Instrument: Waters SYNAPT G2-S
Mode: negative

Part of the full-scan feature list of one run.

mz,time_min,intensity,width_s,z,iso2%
217.083,0.84,3.6e2,17,-,-
206.960,0.90,8.2e2,12,-,-
562.932,0.98,9.6e2,16,-,-
152.895,0.98,7.5e2,20,-,-
341.899,0.98,6.4e2,15,-,-
196.885,0.98,4.8e2,20,-,-
228.940,1.04,9.9e2,16,-,-
296.960,1.04,9.9e2,20,-,-
370.906,1.04,9.8e2,16,-,-
148.040,1.04,8.5e2,20,-,-
568.939,1.04,7.1e2,20,-,-
326.940,1.04,7.1e2,20,-,-
199.941,1.04,5.4e2,12,-,-
474.880,1.04,5.1e2,16,-,-
418.984,1.04,4.6e2,20,-,-
248.968,1.10,9.4e2,20,-,-
292.958,1.10,9.1e2,23,-,-
270.959,1.10,7.1e2,25,-,-
315.071,1.10,6.0e2,20,-,-
324.929,1.10,5.3e2,36,-,-
178.051,1.10,5.0e2,36,-,-
116.035,1.10,4.4e2,25,-,-
130.051,1.10,3.6e2,20,-,-
176.978,1.10,3.2e2,23,-,-
141.020,1.18,8.8e2,16,-,-
151.002,1.18,3.8e2,25,-,-
284.088,1.18,3.4e2,20,-,-
200.057,1.18,3.3e2,31,-,-
317.050,1.23,8.3e2,23,-,-
338.086,1.23,7.2e2,28,-,-
186.929,1.23,6.7e2,33,-,-
157.014,1.23,5.6e2,25,-,-
187.025,1.23,4.7e2,33,-,-
248.899,1.23,3.0e2,36,-,-
115.040,1.23,3.0e2,16,-,-
121.030,1.23,1.8e2,25,-,-
127.051,1.31,9.9e2,12,-,-
257.077,1.31,6.8e2,12,-,-
123.008,1.31,5.8e2,13,-,-
254.916,1.31,5.5e2,31,-,-
